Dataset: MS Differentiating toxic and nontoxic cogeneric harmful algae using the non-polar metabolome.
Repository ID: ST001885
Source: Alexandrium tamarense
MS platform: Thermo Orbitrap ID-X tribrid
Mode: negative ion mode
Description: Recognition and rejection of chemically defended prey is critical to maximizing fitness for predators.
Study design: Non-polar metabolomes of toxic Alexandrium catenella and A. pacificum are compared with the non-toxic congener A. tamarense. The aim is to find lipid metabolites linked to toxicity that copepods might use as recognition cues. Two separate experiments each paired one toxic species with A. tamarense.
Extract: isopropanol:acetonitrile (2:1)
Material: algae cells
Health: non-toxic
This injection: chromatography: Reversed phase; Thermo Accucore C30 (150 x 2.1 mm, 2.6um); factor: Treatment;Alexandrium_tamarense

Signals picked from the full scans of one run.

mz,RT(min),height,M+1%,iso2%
690.407,1.93,1.2e5,-,-
931.381,1.93,1.1e5,-,-
1163.750,1.93,1.1e5,-,-
672.185,1.94,6.5e5,21,-
1153.651,1.94,5.8e5,83,-
264.161,1.94,4.7e5,-,-
717.396,1.94,4.4e5,43,35
1293.371,1.94,4.3e5,78,49
381.247,1.94,3.3e5,-,-
679.407,1.94,2.8e5,46,-
439.286,1.94,2.5e5,31,-
659.155,1.94,2.1e5,-,-
425.270,1.94,2.1e5,-,-
985.551,1.94,2.0e5,81,-
243.197,1.94,1.7e5,-,-
483.274,1.94,1.7e5,-,-
397.238,1.94,1.3e5,-,-
962.490,1.94,1.1e5,-,-
1192.647,1.94,1.1e5,-,-
681.419,1.95,6.1e5,50,-
1247.365,1.95,2.9e5,117,74
383.223,1.95,2.1e5,-,-
879.478,1.95,1.9e5,-,-
875.384,1.95,1.7e5,46,-
297.223,1.95,1.7e5,-,-
505.302,1.95,1.7e5,-,-
1172.665,1.95,1.5e5,-,-
983.448,1.95,1.4e5,-,-
407.187,1.95,1.2e5,-,-
907.452,1.95,1.1e5,79,-
661.152,1.95,1.0e5,-,-
399.218,1.95,6.8e5,22,-
819.421,1.95,4.3e5,36,-
689.246,1.95,4.3e5,-,-
897.372,1.95,3.4e5,69,-
878.463,1.95,2.8e5,42,-
425.327,1.95,2.4e5,-,-
707.435,1.95,2.2e5,-,-
893.456,1.95,2.0e5,-,-
1043.499,1.95,2.0e5,82,-
863.471,1.95,1.1e5,-,-
845.508,1.95,1.1e5,-,-
354.218,1.95,1.1e5,-,-
417.211,1.96,6.1e5,22,-
851.447,1.96,5.7e5,41,-
721.450,1.96,3.2e5,-,-
505.303,1.96,2.8e5,-,-
299.259,1.96,2.5e5,-,-
845.470,1.96,2.5e5,-,-
895.426,1.96,1.9e5,-,-
674.412,1.96,1.6e5,-,-
1067.544,1.96,1.4e5,61,-
1025.479,1.96,1.4e5,86,-
1021.538,1.96,1.2e5,-,-
271.192,1.96,1.2e5,-,-
817.384,1.96,1.1e5,-,-
345.104,1.96,1.1e5,-,-
969.556,1.97,3.4e5,47,-
273.187,1.97,3.1e5,-,-
727.394,1.97,2.5e5,37,-
1051.549,1.97,2.2e5,77,-
757.381,1.97,1.1e5,-,-
505.354,1.97,1.1e5,-,-
1299.540,1.98,2.4e5,105,-
767.426,1.98,1.7e5,-,-
603.390,1.98,1.5e5,-,-
606.386,1.98,1.3e5,-,-
391.001,1.98,1.2e5,-,-
888.969,1.98,1.1e5,-,-
699.381,1.99,3.7e5,41,-
648.343,1.99,1.3e5,-,-
1317.934,1.99,1.3e5,-,-
1077.742,1.99,1.2e5,-,-
544.290,1.99,1.0e5,-,-
1310.804,2.00,3.2e5,63,-
823.432,2.00,2.3e5,50,-
756.454,2.00,1.9e5,-,-
382.235,2.00,1.7e5,-,-
561.327,2.00,1.6e5,-,-
1091.720,2.00,1.2e5,89,-
1013.703,2.01,1.7e5,62,-
696.433,2.01,1.3e5,-,-
461.364,2.01,1.2e5,-,-
1479.900,2.01,1.2e5,177,-
718.954,2.01,1.2e5,-,-
602.352,2.02,5.4e5,42,-
771.396,2.02,4.8e5,49,-
429.286,2.02,4.0e5,31,-
1654.089,2.02,3.9e5,81,56
397.332,2.02,2.8e5,-,-
476.302,2.02,2.7e5,32,-
1305.710,2.02,2.4e5,112,-
1796.579,2.02,2.2e5,-,-
521.290,2.02,1.8e5,-,-
1795.078,2.02,1.7e5,150,-
1198.752,2.02,1.5e5,97,-
1550.393,2.02,1.2e5,160,-
255.233,2.02,1.1e5,-,-
805.438,2.02,1.1e5,-,-
1496.889,2.02,1.0e5,69,-
